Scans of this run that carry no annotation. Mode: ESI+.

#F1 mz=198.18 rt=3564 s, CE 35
{81.052, 49}
{82.924, 99}
{85.980, 63}
{92.898, 60}
{94.908, 74}
{97.009, 98}
{100.092, 60}
{106.987, 100}
{121.055, 89}
{180.102, 89}

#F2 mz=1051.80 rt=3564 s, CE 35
{627.052, 60}
{654.681, 53}
{840.781, 28}
{916.697, 54}
{1020.122, 100}
{1034.686, 92}
{1038.691, 27}

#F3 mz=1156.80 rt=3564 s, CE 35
{602.590, 18}
{841.530, 10}
{980.621, 16}
{1003.947, 7}
{1023.580, 9}
{1057.607, 28}
{1066.328, 100}

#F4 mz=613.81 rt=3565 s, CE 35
{345.290, 100}
{454.195, 79}
{515.521, 37}
{523.623, 37}
{525.399, 13}
{550.323, 16}
{596.505, 95}

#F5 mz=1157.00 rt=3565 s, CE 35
{480.375, 10}
{715.417, 24}
{959.938, 13}
{1052.388, 85}
{1095.023, 30}
{1122.440, 100}
{1124.140, 14}
{1127.920, 27}

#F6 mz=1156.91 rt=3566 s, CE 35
{420.419, 61}
{570.202, 11}
{918.246, 48}
{958.619, 100}
{1094.504, 14}
{1109.546, 18}
{1120.763, 39}

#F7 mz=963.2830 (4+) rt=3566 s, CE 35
{905.909, 24}
{934.062, 62}
{1037.080, 44}
{1137.437, 45}
{1207.283, 56}
{1945.298, 31}
{1951.783, 49}
{1980.436, 52}
{1993.013, 25}
{1995.003, 100}

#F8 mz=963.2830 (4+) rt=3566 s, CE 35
{933.719, 13}
{934.414, 13}
{1137.105, 21}
{1207.209, 28}
{1950.928, 38}
{1953.179, 25}
{1979.758, 45}
{1982.406, 15}
{1988.784, 14}
{1996.641, 100}

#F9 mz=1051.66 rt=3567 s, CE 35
{520.389, 49}
{730.406, 61}
{782.608, 88}
{789.629, 24}
{961.842, 51}
{977.624, 39}
{1002.005, 96}
{1004.121, 100}
{1008.116, 62}
{1033.399, 56}

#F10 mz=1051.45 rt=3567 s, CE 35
{366.530, 65}
{488.025, 44}
{494.224, 26}
{1032.638, 100}

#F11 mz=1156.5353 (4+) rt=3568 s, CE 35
{1371.783, 26}
{1890.482, 76}
{1926.680, 36}
{1932.282, 35}
{1969.843, 45}
{1976.278, 26}
{1984.695, 62}
{1991.968, 35}
{1992.930, 27}
{1993.940, 100}

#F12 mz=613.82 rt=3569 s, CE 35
{197.190, 91}
{433.735, 50}
{454.684, 73}
{455.446, 50}
{527.008, 50}
{539.006, 100}
{568.951, 98}
{570.300, 66}
{578.065, 75}
{596.208, 75}

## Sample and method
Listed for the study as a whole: food metagenome, blank sample
Instrument: LTQ-FT (Thermo Fisher Scientific)
This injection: organism: food metagenome; food: Yogurt
Dataset: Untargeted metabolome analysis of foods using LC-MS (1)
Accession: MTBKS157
